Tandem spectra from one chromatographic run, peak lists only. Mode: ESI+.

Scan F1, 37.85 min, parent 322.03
304.0240   999 | 303.0400   43 | 295.0237   183 | 251.0340   141

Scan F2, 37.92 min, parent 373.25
373.2484   106 | 355.2229   999 | 337.2122   404 | 245.2012   181 | 228.1747   144 |
172.1122   45

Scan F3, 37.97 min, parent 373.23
355.2231   999 | 337.2122   356 | 245.2013   219 | 228.1748   173 | 172.1122   57

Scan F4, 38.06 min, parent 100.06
95.0391   78 | 90.9834   70 | 83.0855   146 | 72.0681   999 | 66.9150   62 |
57.9207   47 | 56.9471   56 | 54.9176   53

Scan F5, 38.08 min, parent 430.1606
413.0774   88 | 385.2434   538 | 385.2067   71 | 385.1032   999 | 368.0771   188 |
342.0179   88 | 320.9194   214 | 318.9223   159 | 216.1230   292 | 120.0237   102

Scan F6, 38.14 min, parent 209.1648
209.1648   34 | 192.1383   62 | 139.0866   997 | 127.0866   630 | 110.0601   119 |
100.1121   999 | 96.0807   52 | 83.0855   52 | 82.0651   39

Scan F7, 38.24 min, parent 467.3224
451.2993   73 | 450.3156   999 | 450.0248   68 | 432.3046   47 | 355.2422   153 |
354.2389   52 | 353.2074   30 | 338.2156   184 | 337.2305   60 | 337.2125   88

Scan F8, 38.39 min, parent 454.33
436.3370   280 | 435.3335   999 | 417.3231   50 | 337.2319   40 | 336.2286   209 |
226.1917   105 | 210.1685   34 | 210.1492   72 | 209.1652   304

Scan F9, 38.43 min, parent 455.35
455.3495   767 | 437.3393   146 | 436.3362   999 | 418.3259   98 | 337.2316   289 |
336.2284   105 | 227.1949   97 | 226.1914   95 | 210.1682   268 | 209.1650   282

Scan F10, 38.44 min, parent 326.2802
309.2537   39 | 308.2697   999 | 227.1755   388 | 210.1489   786 | 209.1649   928 |
199.2169   75 | 192.1385   32 | 182.1904   46 | 182.1539   77 | 100.1120   63

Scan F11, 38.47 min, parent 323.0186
323.0186   999 | 306.0761   15 | 306.0293   28 | 305.0275   120 | 296.0271   96 |
295.0237   402 | 252.0372   64 | 251.0339   305 | 223.0388   32

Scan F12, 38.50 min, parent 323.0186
323.0186   430 | 305.0275   233 | 304.0240   999 | 295.0237   452 | 251.0339   364 |
223.0390   39

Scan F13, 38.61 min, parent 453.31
435.3334   999 | 417.3231   41 | 336.2285   159 | 226.1917   76 | 210.1492   48 |
209.1651   144

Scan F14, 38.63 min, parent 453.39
435.3332   999 | 417.3228   33 | 336.2283   130 | 226.1916   63 | 210.1491   39 |
209.1650   130

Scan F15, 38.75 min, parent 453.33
436.3372   70 | 435.3335   999 | 417.3232   45 | 336.2285   184 | 226.1917   92 |
210.1492   56 | 209.1652   164

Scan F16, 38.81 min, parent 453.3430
453.3465   489 | 436.3394   313 | 435.3362   999 | 417.3257   63 | 343.3091   33 |
337.2339   35 | 336.2304   264 | 226.1929   150 | 210.1503   85 | 209.1664   249

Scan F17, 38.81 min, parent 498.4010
482.3233   39 | 481.3408   999 | 471.3567   60 | 454.3484   55 | 355.2245   107 |
337.2133   139 | 255.1715   80

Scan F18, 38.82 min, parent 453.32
436.3392   38 | 435.3354   999 | 417.3251   44 | 336.2300   172 | 226.1927   83 |
210.1501   52 | 209.1661   154

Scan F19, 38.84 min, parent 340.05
331.2541   921 | 330.7491   44 | 330.2464   72 | 322.2489   70 | 322.0347   999 |
276.7277   436 | 275.7198   61 | 267.7226   110 | 227.1755   87 | 210.1490   127

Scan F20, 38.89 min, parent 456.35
438.3420   141 | 437.3392   999 | 435.3333   48 | 419.3290   62 | 338.2345   158 |
337.2318   95 | 227.1949   59 | 211.1715   80 | 210.1683   189 | 209.1650   153

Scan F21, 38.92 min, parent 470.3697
453.3430   185 | 452.3316   999 | 435.3327   59 | 434.3211   52 | 355.2419   111 |
354.2393   54 | 343.3067   56 | 337.2122   48 | 244.2022   45 | 209.1649   40

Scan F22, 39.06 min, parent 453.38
435.3333   999 | 417.3229   37 | 336.2284   144 | 226.1916   70 | 210.1491   42 |
209.1651   137

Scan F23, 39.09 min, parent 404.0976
387.2642   423 | 387.0977   999 | 360.0600   85 | 339.2522   65 | 277.2281   73 |
260.2012   104 | 257.0236   66 | 236.1883   58 | 140.8980   55 | 120.0236   164

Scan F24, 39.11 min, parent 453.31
435.3333   999 | 417.3231   38 | 336.2284   145 | 226.1916   70 | 210.1491   42 |
209.1651   137

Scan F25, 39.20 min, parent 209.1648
209.1649   34 | 192.1384   60 | 139.0866   947 | 127.0867   618 | 110.0600   109 |
100.1120   999 | 96.0808   59 | 83.0855   52 | 82.0651   33

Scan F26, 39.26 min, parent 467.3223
451.2999   88 | 450.3519   363 | 450.3156   999 | 450.0246   105 | 432.3051   39 |
355.2419   164 | 354.2384   65 | 338.2157   180 | 337.2287   67 | 337.2126   142

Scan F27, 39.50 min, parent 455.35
455.3494   843 | 437.3392   139 | 436.3361   999 | 418.3259   99 | 337.2314   277 |
336.2282   100 | 227.1948   99 | 226.1914   104 | 210.1682   270 | 209.1649   287

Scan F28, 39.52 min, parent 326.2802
309.2538   39 | 309.1805   32 | 308.2697   999 | 227.1755   364 | 210.1489   774 |
209.1649   932 | 199.2170   72 | 182.1904   53 | 182.1539   83 | 100.1121   60

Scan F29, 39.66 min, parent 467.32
449.3484   999 | 449.3126   468 | 354.2387   93 | 350.2438   38 | 337.2122   89 |
336.2282   113 | 226.1915   37 | 223.1806   62 | 210.1490   31 | 209.1649   67

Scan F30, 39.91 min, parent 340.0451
331.2537   768 | 330.7376   273 | 330.2462   128 | 322.2490   98 | 322.0347   768 |
307.2016   205 | 290.7070   203 | 276.7278   999 | 227.1755   174 | 210.1490   258

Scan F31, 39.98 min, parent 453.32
436.3375   171 | 435.3340   999 | 417.3238   50 | 336.2289   212 | 226.1919   115 |
210.1494   66 | 209.1654   185

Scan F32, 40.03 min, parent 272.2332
256.1742   419 | 256.1544   107 | 255.1703   999 | 255.1335   155 | 241.1541   116 |
229.0950   132 | 158.0386   62 | 120.0236   394 | 90.8941   64 | 88.1107   73

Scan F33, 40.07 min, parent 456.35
438.3421   119 | 437.3392   999 | 435.3333   44 | 419.3290   55 | 338.2344   136 |
337.2318   90 | 227.1949   52 | 211.1716   73 | 210.1683   170 | 209.1649   130

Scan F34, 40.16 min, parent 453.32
436.3391   91 | 435.3355   999 | 417.3252   46 | 336.2300   194 | 226.1927   96 |
210.1501   60 | 209.1661   169

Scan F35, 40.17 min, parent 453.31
436.3391   38 | 435.3353   999 | 417.3250   44 | 336.2299   173 | 226.1926   81 |
210.1501   48 | 209.1660   155

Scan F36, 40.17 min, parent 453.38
435.3353   999 | 417.3250   40 | 336.2299   154 | 226.1927   74 | 210.1501   44 |
209.1661   142

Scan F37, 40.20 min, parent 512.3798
503.2770   168 | 502.7732   212 | 495.7803   109 | 495.0823   999 | 494.2787   122 |
477.0709   140 | 467.3227   486 | 423.0037   81 | 415.2181   96 | 354.2361   80

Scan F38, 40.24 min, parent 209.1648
209.1652   34 | 192.1385   63 | 139.0866   957 | 127.0867   636 | 110.0601   116 |
100.1121   999 | 96.0808   48 | 84.0807   36 | 83.0855   58 | 82.0651   36

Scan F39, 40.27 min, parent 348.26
343.3067   132 | 339.7539   46 | 339.2516   999 | 331.0713   94 | 321.0507   508 |
310.7227   79 | 303.0400   127 | 284.7252   80 | 243.1704   105 | 226.1439   69

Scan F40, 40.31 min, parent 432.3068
414.0615   192 | 387.0906   999 | 386.0874   108 | 333.2004   85 | 322.9161   225 |
321.9228   52 | 320.9191   300 | 210.9502   60 | 209.1648   67 | 208.9534   49

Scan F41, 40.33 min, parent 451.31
433.3175   466 | 432.3048   57 | 429.2792   71 | 428.7773   382 | 354.2387   999 |
337.2122   94 | 336.2280   59 | 324.2645   53 | 207.1492   55

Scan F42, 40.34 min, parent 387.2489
370.2418   999 | 369.2384   245 | 356.2263   262 | 355.2224   89 | 338.2155   201 |
337.2120   39

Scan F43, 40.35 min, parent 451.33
451.3275   73 | 433.3175   975 | 432.3048   62 | 428.7773   999 | 354.2388   823 |
337.2122   91 | 336.2279   88 | 324.2644   111 | 209.1649   75 | 207.1492   144

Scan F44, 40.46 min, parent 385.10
368.0766   639 | 367.2220   77 | 367.0925   34 | 353.2071   999 | 335.2294   45 |
334.7275   123 | 234.1779   32 | 226.1441   57

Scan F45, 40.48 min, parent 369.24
351.0692   778 | 350.0660   127 | 337.2121   999 | 242.1751   51 | 228.1595   47 |
227.1754   37 | 210.1489   93

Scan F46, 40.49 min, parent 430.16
413.0765   97 | 402.0607   85 | 385.2434   424 | 385.2071   97 | 385.1031   999 |
368.0759   159 | 320.9192   200 | 318.9211   112 | 216.1233   112 | 120.0236   159

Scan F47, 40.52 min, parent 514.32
468.3308   483 | 451.3280   225 | 450.3204   617 | 440.3360   999 | 422.3254   143 |
354.2754   147 | 354.2390   95 | 340.2596   183 | 327.2518   213 | 313.2361   200

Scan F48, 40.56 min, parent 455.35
455.3497   799 | 437.3395   148 | 436.3364   999 | 418.3261   98 | 337.2317   270 |
336.2285   104 | 227.1949   91 | 226.1915   94 | 210.1683   255 | 209.1651   270

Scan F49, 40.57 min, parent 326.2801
309.2534   45 | 308.2697   999 | 227.1755   353 | 210.1489   754 | 209.1649   832 |
199.2168   67 | 182.1903   40 | 182.1540   68 | 100.1121   58

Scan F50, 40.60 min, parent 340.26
331.2540   674 | 330.7484   288 | 330.2462   375 | 322.2491   73 | 322.0347   544 |
277.2295   122 | 276.7278   999 | 228.1595   70 | 227.1756   194 | 210.1489   272

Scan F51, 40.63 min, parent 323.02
323.0186   178 | 305.0275   212 | 304.0240   999 | 295.0238   140 | 251.0339   110

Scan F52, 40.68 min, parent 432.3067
415.3063   396 | 388.0915   207 | 336.2281   620 | 334.2124   331 | 322.9162   716 |
320.9194   999 | 209.1649   346 | 208.1330   193 | 207.1493   251 | 120.0237   225

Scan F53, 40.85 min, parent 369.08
351.0693   945 | 350.0660   999 | 337.2121   302

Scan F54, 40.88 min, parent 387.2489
369.2381   999 | 355.2228   322 | 337.2121   494 | 242.1751   39 | 228.1595   44 |
227.1755   46 | 210.1489   41

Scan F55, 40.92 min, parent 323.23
305.2223   999 | 305.0276   543 | 304.0241   396 | 296.0272   31 | 295.0237   443 |
251.0340   332 | 223.0389   35 | 178.1591   31 | 161.1325   36

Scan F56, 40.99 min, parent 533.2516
515.2415   178 | 453.3336   39 | 452.3316   81 | 451.3279   999 | 433.3176   150

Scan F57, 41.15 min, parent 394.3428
377.1133   63 | 376.3323   722 | 349.0815   61 | 278.2115   999 | 260.2010   566 |
250.2165   81 | 243.1743   196 | 227.1755   395 | 225.1639   125 | 209.1649   959

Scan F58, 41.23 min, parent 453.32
435.3333   999 | 417.3230   40 | 336.2284   153 | 226.1916   73 | 210.1491   45 |
209.1651   141

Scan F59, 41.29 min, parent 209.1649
209.1650   32 | 192.1384   65 | 139.0866   999 | 127.0866   639 | 110.0601   123 |
100.1120   954 | 96.0808   61 | 84.0807   35 | 83.0855   59 | 82.0651   32

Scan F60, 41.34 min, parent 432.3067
387.0907   999 | 386.0873   156 | 333.1996   263 | 332.1973   124 | 322.9161   449 |
320.9193   680 | 318.9211   126 | 210.9505   112 | 209.1652   137 | 208.9526   113

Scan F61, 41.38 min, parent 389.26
371.2444   999 | 369.2382   64 | 357.2285   229 | 339.2180   158 | 120.0235   30

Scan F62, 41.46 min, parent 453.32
435.3332   999 | 417.3230   41 | 336.2283   166 | 226.1916   79 | 210.1491   50 |
209.1651   149

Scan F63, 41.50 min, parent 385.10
368.0765   999 | 367.2228   742 | 353.2071   933 | 335.2291   83 | 335.1965   154 |
334.7276   233 | 240.1595   278 | 234.1775   47 | 226.1438   261 | 208.1331   77

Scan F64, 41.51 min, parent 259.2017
242.1750   45 | 242.1388   45 | 241.1546   32 | 227.1755   547 | 210.1488   144 |
209.1648   999 | 117.1386   36 | 100.1121   177

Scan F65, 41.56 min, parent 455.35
455.3494   665 | 437.3391   148 | 436.3360   999 | 418.3258   89 | 337.2314   250 |
336.2282   91 | 227.1948   80 | 226.1914   87 | 210.1681   228 | 209.1649   236

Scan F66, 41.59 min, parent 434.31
417.3224   774 | 336.2282   999 | 326.2803   336 | 325.2961   163 | 324.2646   79 |
293.2225   82 | 226.1914   466 | 210.1489   273 | 209.1649   571 | 166.1591   189

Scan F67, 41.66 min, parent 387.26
369.2383   999 | 355.2230   329 | 337.2123   507 | 242.1752   42 | 228.1596   46 |
227.1756   48 | 210.1490   44

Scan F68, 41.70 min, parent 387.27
369.2403   999 | 355.2249   317 | 337.2141   492 | 242.1766   43 | 228.1608   46 |
227.1769   43 | 210.1502   42

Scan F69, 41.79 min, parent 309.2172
291.9609   54 | 291.2068   48 | 291.0089   55 | 227.1754   50 | 210.1489   999 |
209.1650   70 | 182.1540   578 | 128.0706   106 | 111.0441   81 | 100.1120   58

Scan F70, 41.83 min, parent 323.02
323.0186   229 | 305.0275   216 | 304.0240   999 | 295.0238   234 | 251.0340   176

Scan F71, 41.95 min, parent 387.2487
369.2399   999 | 355.2245   321 | 337.2137   498 | 242.1763   40 | 228.1606   43 |
227.1766   46 | 210.1500   40

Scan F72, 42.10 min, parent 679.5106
679.5165   999 | 662.5099   273 | 661.5067   390 | 562.3994   98 | 452.3631   231 |
436.3401   206 | 435.3366   583 | 336.2308   293 | 326.2828   145 | 209.1666   193

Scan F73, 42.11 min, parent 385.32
368.0766   999 | 367.2230   253 | 362.7886   125 | 353.2070   251 | 340.2599   154 |
335.2275   77 | 334.7271   144 | 242.3013   45 | 226.1440   87 | 108.0321   45

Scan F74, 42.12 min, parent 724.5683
707.4704   999 | 689.4598   218 | 681.4915   184 | 663.4829   59 | 611.4861   63 |
608.4028   96 | 594.3867   50 | 580.4065   65 | 498.3668   60 | 337.2115   87

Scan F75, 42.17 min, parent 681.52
681.5187   999 | 663.5087   135 | 662.5055   330 | 453.3640   91 | 436.3371   328 |
435.3338   165 | 337.2320   112 | 336.2286   108 | 326.2808   70 | 209.1653   87

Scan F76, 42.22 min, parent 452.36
435.3325   242 | 434.3485   690 | 343.3065   177 | 336.2278   728 | 228.1591   108 |
227.1751   174 | 226.1912   471 | 210.1487   144 | 209.1647   999

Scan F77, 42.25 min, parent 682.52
682.5239   999 | 664.5139   174 | 663.5112   518 | 437.3419   345 | 436.3391   302 |
435.3356   112 | 338.2363   80 | 337.2336   135 | 336.2303   87 | 209.1662   81

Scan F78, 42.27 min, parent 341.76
332.2574   669 | 331.7557   367 | 278.2323   148 | 277.7310   994 | 277.2295   999 |
276.7278   220 | 228.1787   158 | 227.1756   231 | 211.1523   258 | 210.1489   378

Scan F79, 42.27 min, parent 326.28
309.2537   39 | 308.2697   593 | 227.1755   502 | 210.1488   999 | 209.1649   919 |
192.1384   30 | 182.1540   104 | 100.1120   75

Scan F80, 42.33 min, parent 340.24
331.7557   46 | 331.2542   689 | 277.2295   79 | 276.7278   999 | 267.7227   34 |
228.1595   60 | 227.1756   181 | 210.1490   264 | 209.1651   45

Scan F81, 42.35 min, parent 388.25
370.2419   218 | 369.2384   999 | 356.2265   62 | 355.2231   326 | 338.2159   109 |
337.2124   420 | 242.1752   34 | 228.1596   36 | 227.1756   44

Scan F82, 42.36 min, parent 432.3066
414.0784   85 | 409.7153   192 | 387.0905   999 | 386.0858   134 | 352.7405   211 |
352.2388   941 | 322.9178   128 | 320.9182   168 | 275.1537   72 | 200.8103   74

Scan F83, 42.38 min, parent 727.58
709.4866   999 | 691.4757   200 | 683.5065   151 | 673.4655   85 | 665.4957   45 |
608.4024   112 | 596.4020   43 | 580.4075   49 | 498.3657   108 | 337.2127   58

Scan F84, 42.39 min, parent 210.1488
192.1383   788 | 182.1540   999 | 164.1434   158 | 140.0706   193 | 139.0866   200 |
128.0707   469 | 127.0866   166 | 126.0914   131 | 111.0441   205 | 100.1121   358

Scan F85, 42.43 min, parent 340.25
331.7556   33 | 331.2542   640 | 277.2296   68 | 276.7278   999 | 267.7227   30 |
228.1596   50 | 227.1756   176 | 210.1490   245 | 209.1649   42

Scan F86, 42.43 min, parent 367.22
358.7153   393 | 358.2137   999 | 357.7100   115 | 357.2174   49 | 349.7103   48 |
349.2086   112 | 245.1299   85 | 236.1246   30 | 209.1649   77

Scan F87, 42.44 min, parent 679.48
662.5060   338 | 661.5026   999 | 643.4921   86 | 562.3972   85 | 452.3606   137 |
436.3179   69 | 435.3341   214 | 336.2288   128 | 326.2809   73 | 209.1654   60

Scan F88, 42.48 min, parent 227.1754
210.1683   999 | 210.1482   51 | 164.1456   108 | 101.1154   44 | 100.1120   46

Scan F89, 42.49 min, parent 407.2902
389.2799   999 | 371.2694   624 | 354.2427   76 | 353.2589   255 | 280.2271   216 |
279.2432   41 | 262.2166   132 | 245.1901   35 | 244.2060   58 | 227.1795   222

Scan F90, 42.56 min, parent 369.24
359.2146   53 | 351.0692   210 | 350.0660   85 | 337.2121   999 | 242.1751   73 |
228.1595   58 | 227.1755   47 | 210.1489   159

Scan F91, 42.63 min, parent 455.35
455.3496   556 | 437.3393   143 | 436.3363   999 | 418.3260   79 | 337.2316   233 |
336.2283   85 | 227.1949   76 | 226.1914   83 | 210.1682   220 | 209.1650   228

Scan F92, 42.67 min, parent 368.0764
360.2118   36 | 359.7156   48 | 359.2144   135 | 351.0693   345 | 350.0659   999 |
337.2122   489 | 210.1489   49

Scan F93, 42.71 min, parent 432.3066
415.3071   324 | 388.0923   542 | 336.2276   496 | 334.2133   281 | 326.2797   475 |
322.9159   744 | 320.9192   999 | 210.9501   218 | 209.1649   872 | 120.0236   232

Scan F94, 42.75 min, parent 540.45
522.4379   999 | 453.3440   731 | 435.3333   385 | 424.3173   248 | 343.3069   774 |
337.2125   121 | 336.2283   185 | 314.2805   589 | 210.1491   117 | 209.1650   190

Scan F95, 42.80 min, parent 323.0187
323.0186   272 | 305.0275   203 | 304.0240   999 | 295.0237   260 | 251.0339   210

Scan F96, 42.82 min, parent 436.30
418.3261   82 | 417.3232   394 | 337.2319   161 | 336.2285   999 | 335.2450   85 |
228.1597   73 | 227.1952   51 | 226.1917   518 | 210.1492   247 | 209.1653   350

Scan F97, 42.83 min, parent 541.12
523.4413   229 | 522.4378   999 | 454.3470   153 | 453.3439   766 | 435.3333   407 |
424.3170   264 | 343.3069   851 | 336.2282   186 | 314.2804   636 | 209.1650   200

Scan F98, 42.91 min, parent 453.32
435.3331   999 | 336.2283   120 | 226.1915   56 | 210.1490   34 | 209.1650   125

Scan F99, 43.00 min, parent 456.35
438.3420   186 | 437.3393   999 | 435.3335   48 | 419.3289   56 | 338.2345   153 |
337.2317   98 | 227.1948   55 | 211.1716   82 | 210.1683   183 | 209.1649   137

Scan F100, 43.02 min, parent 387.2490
369.2380   999 | 355.2226   313 | 337.2120   407 | 228.1594   31 | 227.1754   39

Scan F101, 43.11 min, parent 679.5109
679.5160   993 | 662.5095   474 | 661.5063   999 | 643.4958   123 | 562.3999   133 |
452.3630   236 | 436.3206   111 | 435.3364   357 | 336.2306   196 | 326.2827   112

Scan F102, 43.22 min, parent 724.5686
707.5209   296 | 707.4690   999 | 689.4609   237 | 681.4951   264 | 680.4260   117 |
678.5043   98 | 608.4046   131 | 581.3926   107 | 481.3420   110 | 337.2141   157

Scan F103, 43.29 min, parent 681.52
681.5220   999 | 663.5120   286 | 662.5089   589 | 644.4986   69 | 453.3664   91 |
436.3394   329 | 435.3361   188 | 337.2337   91 | 336.2305   104 | 209.1664   86

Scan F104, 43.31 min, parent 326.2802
309.2534   42 | 308.2697   844 | 227.1755   496 | 210.1489   999 | 209.1649   983 |
199.2170   42 | 182.1539   84 | 100.1121   63

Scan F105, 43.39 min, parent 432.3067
414.0794   165 | 387.0907   999 | 386.0880   113 | 333.2008   145 | 332.1975   71 |
322.9161   372 | 321.9228   76 | 320.9192   471 | 209.1647   107 | 208.9530   68

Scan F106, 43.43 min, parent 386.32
369.2383   999 | 355.2228   268 | 337.2122   276

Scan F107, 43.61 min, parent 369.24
359.2144   49 | 351.0692   363 | 350.0660   129 | 337.2121   999 | 242.1751   70 |
228.1594   56 | 227.1755   45 | 210.1489   134

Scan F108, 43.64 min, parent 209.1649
209.1650   31 | 192.1383   67 | 139.0866   992 | 127.0866   642 | 122.0601   30 |
110.0600   111 | 100.1120   999 | 96.0808   46 | 83.0855   53 | 82.0651   36

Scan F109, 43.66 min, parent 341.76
332.2572   376 | 331.7556   406 | 277.7309   610 | 277.2294   999 | 276.7278   224 |
228.1787   118 | 227.1755   174 | 211.1523   192 | 210.1489   316 | 209.1649   73

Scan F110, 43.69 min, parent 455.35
455.3494   780 | 437.3391   137 | 436.3362   999 | 418.3259   94 | 337.2315   254 |
336.2283   92 | 227.1948   85 | 226.1914   89 | 210.1682   233 | 209.1649   251

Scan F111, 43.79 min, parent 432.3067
415.3071   274 | 388.0928   442 | 336.2281   559 | 334.2128   241 | 326.2808   216 |
322.9163   799 | 320.9193   999 | 210.9504   188 | 209.1649   542 | 120.0235   227

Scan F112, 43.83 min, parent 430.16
413.0776   82 | 412.0461   160 | 402.0610   76 | 385.2433   513 | 385.2084   60 |
385.1031   999 | 368.0760   126 | 320.9193   103 | 318.9228   65 | 216.1231   74

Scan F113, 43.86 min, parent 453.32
435.3326   999 | 417.3224   42 | 336.2279   158 | 226.1913   74 | 210.1488   43 |
209.1648   146

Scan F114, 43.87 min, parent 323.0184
323.0186   169 | 305.0275   242 | 304.0240   999 | 295.0237   212 | 251.0340   166

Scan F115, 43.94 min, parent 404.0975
387.1172   294 | 386.2370   220 | 386.1134   999 | 385.2334   69 | 385.0814   110 |
375.1461   156 | 371.2441   187 | 361.1048   81 | 359.0595   341 | 120.0236   148

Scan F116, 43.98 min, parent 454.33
436.3368   629 | 435.3335   999 | 417.3228   44 | 337.2318   76 | 336.2284   234 |
326.2805   32 | 226.1916   124 | 210.1684   66 | 210.1491   85 | 209.1651   390

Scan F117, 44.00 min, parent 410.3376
392.3274   771 | 294.2063   999 | 276.1958   33 | 266.2115   46 | 227.1755   309 |
209.1649   583 | 184.1696   50 | 167.1431   107 | 149.1326   194

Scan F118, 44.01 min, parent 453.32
435.3334   999 | 417.3231   39 | 336.2285   155 | 226.1917   73 | 210.1492   44 |
209.1651   141

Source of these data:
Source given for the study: environmental samples
Acquired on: LTQ Orbitrap Velos Pro
Study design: Stream water from hydraulic-fracturing-impacted and unimpacted streams was amended with the biocide DBNPA and incubated in microcosms. The study looks for DBNPA degradation products and brominated by-products over time in biotic and abiotic microcosms.
Preparation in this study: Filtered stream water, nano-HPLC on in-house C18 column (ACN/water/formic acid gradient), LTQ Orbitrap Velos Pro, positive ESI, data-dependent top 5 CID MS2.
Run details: time: day 7; material: stream water; setting: Laurel stream; health: hydraulic fracturing impacted; treatment: DBNPA biocide; microcosm type: biotic
Title: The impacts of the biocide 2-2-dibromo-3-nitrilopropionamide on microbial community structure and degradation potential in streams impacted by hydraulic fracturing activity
